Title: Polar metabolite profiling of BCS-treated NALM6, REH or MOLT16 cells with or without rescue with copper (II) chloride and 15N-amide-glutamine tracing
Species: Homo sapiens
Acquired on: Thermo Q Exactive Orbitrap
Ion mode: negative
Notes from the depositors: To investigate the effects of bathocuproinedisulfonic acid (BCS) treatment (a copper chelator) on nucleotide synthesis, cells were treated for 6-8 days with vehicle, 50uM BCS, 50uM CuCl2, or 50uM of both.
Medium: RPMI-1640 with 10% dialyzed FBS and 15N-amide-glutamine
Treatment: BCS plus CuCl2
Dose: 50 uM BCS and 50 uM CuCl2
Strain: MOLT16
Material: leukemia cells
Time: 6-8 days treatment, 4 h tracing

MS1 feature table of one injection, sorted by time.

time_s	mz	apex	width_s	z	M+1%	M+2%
447	71.014	7.1e5	20	-	-	-
447	294.994	7.0e5	6	-	-	-
447	245.040	5.5e5	6	-	-	-
447	593.961	5.3e5	7	1	13	12
447	319.988	4.7e5	6	-	-	-
447	387.822	4.3e5	4	-	-	-
447	298.003	3.2e5	6	-	-	-
447	106.997	3.2e5	22	-	-	-
447	406.992	2.5e5	4	1	35	-
447	465.071	2.4e5	7	-	-	-
447	514.030	2.2e5	11	-	-	-
447	318.933	2.1e5	4	-	-	-
447	116.037	1.8e5	25	-	-	-
447	425.004	1.7e5	7	-	-	-
447	212.058	1.6e5	15	-	-	-
447	372.972	1.6e5	13	-	-	-
447	360.039	1.5e5	4	-	-	-
447	169.016	1.5e5	23	-	-	-
448	242.029	1.7e6	10	1	18	6
448	265.057	1.3e6	9	1	10	-
448	228.997	6.1e5	10	1	17	-
448	219.052	3.6e5	10	-	-	-
448	317.052	2.6e5	8	-	-	-
448	244.047	2.4e5	8	-	-	-
448	201.089	1.7e5	7	-	-	-
448	343.029	1.5e5	13	-	-	-
450	461.075	2.4e6	7	1	19	5
450	397.042	1.2e6	12	1	18	-
450	453.090	5.3e5	15	1	17	-
450	460.079	4.9e5	8	-	-	-
450	334.023	4.8e5	9	-	-	-
450	247.047	2.8e5	8	-	-	-
450	180.068	2.4e6	13	1	10	-
450	153.021	4.7e5	31	-	-	-
450	303.037	4.4e5	9	-	-	-
450	113.026	3.8e5	20	-	-	-
450	143.036	1.5e5	23	-	-	-
450	170.011	1.5e5	25	-	-	-
451	80.965	9.6e5	12	-	-	-
451	263.067	3.6e5	23	-	-	-
451	487.096	3.4e5	15	1	18	-
451	152.037	3.2e5	53	-	-	-
451	189.092	2.0e5	13	-	-	-
453	96.009	1.8e5	29	-	-	-
453	115.078	1.7e5	25	-	-	-
454	106.042	1.4e6	7	-	-	-
454	200.999	6.2e5	95	-	-	-
454	74.025	5.2e5	53	-	-	-
454	91.022	2.1e5	23	-	-	-
454	171.141	1.8e5	22	-	-	-
454	105.049	1.7e5	9	-	-	-
456	212.076	1.2e6	62	-	-	-
456	293.052	6.2e5	15	-	-	-
456	121.031	5.7e5	95	-	-	-
456	275.042	4.9e5	14	-	-	-
456	172.035	4.5e5	23	-	-	-
456	136.042	3.9e5	85	-	-	-
456	215.021	3.4e5	13	-	-	-
456	165.021	3.0e5	56	-	-	-
456	260.055	2.0e5	15	-	-	-
456	187.074	1.9e5	12	-	-	-
456	469.085	1.9e5	16	-	-	-
457	144.032	2.5e5	25	-	-	-
457	137.026	1.6e5	22	-	-	-
458	263.041	1.5e5	12	-	-	-
459	304.037	2.4e6	3	-	-	-
459	320.044	1.8e6	3	1	13	14
459	374.079	9.2e5	3	-	-	-
459	189.023	8.8e5	6	-	-	-
459	233.048	7.4e5	3	-	-	-
459	476.086	6.9e5	15	1	20	-
459	277.038	6.2e5	3	-	-	-
459	319.048	5.8e5	3	-	-	-
459	398.058	5.2e5	18	-	-	-
459	531.118	4.5e5	12	-	-	-
459	131.017	4.4e5	4	-	-	-
459	253.003	3.9e5	5	-	-	-
459	365.036	3.7e5	25	-	-	-
459	297.047	3.3e5	7	-	-	-
459	208.994	2.8e5	6	-	-	-
459	275.022	2.4e5	3	-	-	-
459	475.090	2.3e5	9	-	-	-
459	148.035	2.2e5	15	-	-	-
459	214.037	2.2e5	15	-	-	-
459	276.041	2.2e5	3	-	-	-
459	355.053	2.0e5	13	-	-	-
459	458.904	1.9e5	16	-	-	-
459	226.998	1.9e5	4	-	-	-
459	437.075	1.8e5	6	-	-	-
459	232.052	1.8e5	3	-	-	-
459	295.886	1.8e5	4	-	-	-
459	96.978	1.7e5	16	-	-	-
459	295.068	1.6e5	3	-	-	-
459	279.053	1.6e5	6	-	-	-
459	468.101	1.5e5	12	-	-	-
460	131.019	3.1e5	6	-	-	-
460	185.113	2.4e5	40	-	-	-
462	129.032	3.7e5	51	-	-	-
462	219.176	2.1e5	28	-	-	-
462	213.080	1.6e5	22	-	-	-
463	229.987	2.1e6	6	1	9	10
463	287.059	7.7e5	3	1	13	-
463	242.177	3.7e5	11	-	-	-
463	587.997	3.7e5	10	-	-	-
463	427.055	3.0e5	3	-	-	-
463	99.020	3.0e5	28	-	-	-
463	395.172	2.7e5	11	-	-	-
463	322.059	2.5e5	6	-	-	-
463	291.084	2.3e5	4	-	-	-
463	261.074	2.0e5	6	-	-	-
463	151.053	2.0e5	6	-	-	-
463	154.964	1.6e5	6	-	-	-
463	145.053	1.6e5	6	-	-	-
463	123.022	1.5e5	6	-	-	-
463	227.006	1.5e5	4	-	-	-
465	350.976	1.6e6	3	1	12	-
465	790.939	1.5e6	6	-	-	-
465	162.042	1.4e6	41	-	-	-
465	87.009	1.3e6	19	-	-	-
465	192.053	7.6e5	18	-	-	-
465	196.980	2.9e5	6	-	-	-
465	166.016	2.8e5	69	-	-	-
465	232.974	2.0e5	6	-	-	-
465	474.088	2.0e5	15	-	-	-
465	204.052	1.6e5	9	-	-	-
465	394.763	1.6e5	8	-	-	-
466	323.063	2.4e6	13	1	15	-
466	257.031	2.1e6	7	1	9	-
466	406.044	1.7e6	6	1	15	16
466	99.009	1.5e6	19	-	-	-
466	409.044	1.3e6	8	1	14	3
466	390.037	1.1e6	4	-	-	-
466	323.044	9.1e5	4	1	11	-
466	118.016	8.5e5	21	-	-	-
466	243.052	7.8e5	28	-	-	-
466	141.021	7.7e5	41	-	-	-
466	304.049	7.1e5	8	-	-	-
466	405.048	4.8e5	14	-	-	-
466	401.058	4.8e5	13	-	-	-
466	479.086	4.1e5	10	1	16	-
466	220.036	3.8e5	6	-	-	-
466	189.005	3.5e5	6	-	-	-
466	425.058	2.7e5	9	-	-	-
466	523.076	2.6e5	12	-	-	-
466	249.043	2.4e5	4	-	-	-
466	303.052	2.4e5	4	-	-	-
466	575.108	2.4e5	9	1	16	-
466	95.981	2.4e5	13	-	-	-
466	225.042	2.2e5	10	-	-	-
466	286.057	1.9e5	14	-	-	-
466	372.972	1.9e5	19	-	-	-
466	373.023	1.8e5	4	-	-	-
466	584.977	1.6e5	18	-	-	-
466	486.112	1.5e5	13	-	-	-
466	383.970	1.5e5	5	-	-	-
466	170.047	1.5e5	9	-	-	-
467	419.066	4.4e5	10	-	-	-
467	381.032	2.9e5	14	-	-	-
468	218.032	5.5e5	7	-	-	-
468	76.970	4.0e5	23	-	-	-
468	128.001	3.2e5	7	-	-	-
468	160.027	2.0e5	7	-	-	-
469	151.998	4.2e5	13	-	-	-
469	294.084	3.2e5	10	-	-	-
469	229.036	2.1e5	19	-	-	-
469	485.127	1.7e5	8	-	-	-
469	127.042	1.6e5	10	-	-	-
470	110.993	2.3e6	6	-	-	-
470	122.993	2.3e6	6	-	-	-
470	303.975	2.2e6	4	-	-	-
470	275.980	2.1e6	3	-	-	-
470	260.993	1.6e6	3	1	14	7
470	228.014	1.6e6	4	-	-	-
470	275.014	1.3e6	3	-	-	-
470	155.002	1.2e6	15	-	-	-
470	394.993	1.2e6	3	-	-	-
470	231.991	1.1e6	4	-	-	-
470	232.975	1.1e6	4	-	-	-
470	261.982	1.1e6	3	-	-	-
470	380.987	7.8e5	3	1	15	-
470	233.982	7.6e5	4	-	-	-
470	416.948	6.2e5	3	-	-	-
470	366.987	4.9e5	3	-	-	-
470	277.944	4.6e5	4	-	-	-
470	135.058	4.1e5	26	-	-	-
470	394.931	4.1e5	6	-	-	-
470	321.002	3.9e5	4	-	-	-
470	395.171	3.7e5	3	-	-	-
470	394.755	3.6e5	4	-	-	-
470	269.040	2.8e5	4	-	-	-
470	398.967	2.8e5	3	-	-	-
470	395.015	1.8e5	6	-	-	-
470	122.038	1.6e5	6	-	-	-
472	305.033	2.3e6	6	-	-	-
473	586.994	1.7e6	4	-	-	-
473	350.976	1.2e6	3	-	-	-
473	233.031	9.2e5	11	-	-	-
473	259.047	6.7e5	15	1	17	-
473	159.031	4.4e5	26	-	-	-
473	113.026	4.1e5	23	-	-	-
